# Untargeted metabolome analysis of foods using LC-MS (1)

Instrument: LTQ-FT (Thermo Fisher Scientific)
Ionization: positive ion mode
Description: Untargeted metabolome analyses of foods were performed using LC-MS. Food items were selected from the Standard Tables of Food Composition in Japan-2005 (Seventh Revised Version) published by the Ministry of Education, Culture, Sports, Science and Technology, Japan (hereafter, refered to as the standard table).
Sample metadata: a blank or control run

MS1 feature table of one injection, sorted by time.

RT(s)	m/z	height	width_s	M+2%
303	690.502	7.9e3	8	-
303	517.715	7.6e3	2310	-
303	613.781	7.3e3	8	-
303	519.210	7.0e3	437	-
303	562.070	7.0e3	437	-
303	516.971	6.7e3	437	-
323	324.207	1.1e4	121	-
455	324.207	1.0e4	51	-
505	324.207	9.9e3	97	-
610	324.207	1.0e4	122	-
697	324.207	9.0e3	21	-
728	324.207	1.0e4	28	-
812	690.509	6.8e3	28	-
814	214.003	1.3e4	18	-
814	613.788	6.7e3	26	-
816	214.002	8.8e3	14	-
1028	324.207	1.0e4	452	-
1203	324.207	9.4e3	13	-
1291	324.207	1.0e4	180	-
1392	324.207	1.0e4	17	-
1459	324.207	1.0e4	71	-
1520	324.207	9.6e3	67	-
1679	324.207	1.0e4	279	-
1836	324.207	9.4e3	25	-
1923	324.207	9.8e3	83	-
2005	324.207	9.2e3	88	-
2172	324.207	9.1e3	46	-
2182	324.207	1.0e4	93	-
2387	324.207	9.8e3	186	-
2518	564.358	8.0e3	15	-
2568	608.384	8.6e3	14	-
2613	652.410	7.8e3	14	-
2642	391.284	1.4e4	3250	-
2642	324.207	1.0e4	272	-
2806	324.207	1.0e4	141	-
2880	324.207	9.5e3	16	-
2912	324.207	9.0e3	41	-
2940	690.511	7.0e3	23	-
2940	613.790	6.8e3	23	-
2986	690.518	6.5e3	25	-
2998	324.207	9.9e3	71	-
3022	690.528	6.8e3	31	-
3026	324.207	8.5e3	10	-
3045	690.539	6.8e3	21	-
3068	690.525	6.8e3	20	-
3088	324.207	9.3e3	58	-
3098	613.789	6.6e3	31	-
3099	613.811	6.6e3	19	-
3113	324.207	9.9e3	10	-
3127	690.517	6.9e3	37	-
3127	613.795	6.7e3	41	-
3165	690.495	6.8e3	13	-
3179	613.793	7.0e3	28	-
3191	690.504	6.6e3	18	-
3199	324.207	9.9e3	96	-
3209	613.790	6.6e3	38	-
3215	690.522	6.8e3	32	-
3215	613.802	6.8e3	20	-
3228	690.508	6.5e3	28	-
3276	613.772	6.7e3	15	-
3282	690.467	6.8e3	15	-
3293	613.764	6.7e3	21	-
3302	613.800	7.0e3	9	-
3304	690.518	6.6e3	21	-
3310	690.505	6.7e3	30	-
3325	324.207	9.5e3	148	-
3340	690.520	6.5e3	17	-
3346	690.483	7.0e3	7	-
3346	613.764	6.6e3	13	-
3370	613.793	6.7e3	20	-
3371	613.784	6.8e3	13	-
3371	690.505	6.8e3	22	-
3390	690.489	6.8e3	31	-
3396	324.207	9.4e3	29	-
3399	613.781	6.6e3	20	-
3427	690.530	6.7e3	15	-
3434	690.515	6.6e3	15	-
3434	613.794	6.5e3	28	-
3438	324.207	8.9e3	43	-
3440	690.530	6.5e3	7	-
3466	324.207	9.9e3	35	-
3469	690.509	6.7e3	11	-
3503	613.770	6.6e3	13	-
3511	690.505	7.0e3	50	-
3516	613.779	6.7e3	22	-
3527	613.786	6.6e3	45	-
3533	324.207	9.4e3	61	-
3557	613.800	6.7e3	15	-
3576	690.498	6.6e3	16	-
3582	324.207	9.4e3	92	-
3584	613.794	6.6e3	11	-
3589	613.766	6.6e3	17	-
3589	690.486	6.6e3	11	-
3608	613.776	6.7e3	45	-
3610	690.492	6.8e3	18	-
3652	690.536	6.5e3	23	-
3654	690.521	6.6e3	18	-
3657	324.207	9.4e3	16	-
3668	690.519	7.0e3	11	-
3668	613.796	6.6e3	14	-
3682	613.813	6.6e3	5	-
3684	324.207	9.2e3	18	-
3691	613.805	7.0e3	13	-
3698	324.207	9.0e3	37	-
3726	613.771	7.1e3	22	-
3745	613.779	7.0e3	29	-
3751	690.496	6.5e3	15	-
3756	244.190	6.6e3	13	-
3761	244.191	7.9e3	13	-
3765	324.207	8.9e3	45	-
3799	324.207	9.7e3	48	-
3806	613.782	6.7e3	41	-
3813	690.496	6.5e3	9	-
3831	613.784	6.5e3	15	-
3843	690.518	6.5e3	17	-
3856	324.207	9.1e3	52	-
3863	690.497	7.0e3	22	-
3863	613.777	6.8e3	24	-
3878	324.207	8.2e3	11	-
3892	690.471	7.5e3	11	-
3892	613.755	6.9e3	11	-
3896	324.207	9.4e3	56	-
3896	690.493	7.0e3	52	-
3904	690.484	6.5e3	4	-
3905	613.773	6.7e3	33	-
3939	690.472	7.5e3	30	-
3944	613.769	7.6e3	11	-
3944	690.485	7.4e3	16	-
3946	324.207	8.4e3	11	-
3952	690.509	6.6e3	36	-
3967	324.207	9.7e3	62	-
3975	613.801	6.6e3	6	-
3984	690.489	7.0e3	23	-
3994	613.772	7.0e3	33	-
3998	690.497	7.0e3	18	-
4012	690.484	6.6e3	19	-
4032	613.770	6.5e3	34	-
4034	324.207	9.7e3	22	-
4058	324.207	9.3e3	52	-
4092	324.207	9.4e3	46	-
4100	613.754	6.5e3	18	-
4117	690.507	7.0e3	14	-
4119	613.785	7.0e3	18	-
4124	690.495	6.5e3	22	-
4160	690.519	6.7e3	16	-
4163	324.207	9.4e3	33	-
4166	408.277	6.5e3	192	-
4182	690.482	6.7e3	16	-
4187	690.492	6.5e3	18	-
4196	324.207	9.2e3	42	-
4209	690.504	7.6e3	22	-
4211	324.207	8.4e3	11	-
4212	613.787	6.9e3	25	-
4225	613.794	7.6e3	33	-
4225	690.514	7.5e3	42	-
4242	690.531	6.9e3	18	-
4256	613.802	6.7e3	16	-
4260	690.519	7.0e3	20	-
4263	690.494	6.5e3	7	-
4265	324.207	9.4e3	56	-
4267	613.781	6.5e3	16	-
4293	690.501	7.2e3	19	-
4294	364.269	7.6e3	117	-
4294	613.782	7.3e3	10	-
4296	613.791	6.6e3	15	-
4308	324.207	8.9e3	19	-
4314	249.206	9.5e3	26	-
4317	266.232	6.7e3	18	-
4319	613.783	7.4e3	18	-
4326	249.206	1.1e4	18	-
4326	266.233	7.4e3	19	-
4328	432.238	1.1e4	25	-
4329	418.222	4.2e4	25	4
4329	690.514	7.6e3	18	-
4331	404.206	1.1e5	21	2
4331	387.180	6.7e4	18	2
4331	790.379	5.7e4	16	10
4331	409.162	1.1e4	25	-
4338	613.794	7.5e3	19	-
4343	346.258	6.8e3	74	-
4347	690.477	6.5e3	12	-
4359	324.207	8.8e3	86	-
4360	364.269	8.8e3	29	-
4365	254.089	2.8e4	5	-
4370	690.512	1.4e4	18	-
4375	254.089	2.1e5	6	-
4375	253.079	1.4e4	13	-
4375	394.564	9.6e3	10	-
4375	391.284	9.1e3	39	-
4376	552.390	1.2e4	10	-
4376	424.921	9.7e3	8	-
4376	460.329	8.2e3	8	-
4378	858.186	7.8e3	11	-
4380	789.153	2.2e4	14	-
4380	539.593	1.2e4	14	-
4380	359.736	9.7e3	11	-
4381	651.681	2.6e4	24	-
4381	359.261	7.0e3	16	-
4383	254.089	5.2e5	11	-
4383	253.074	6.9e3	21	-
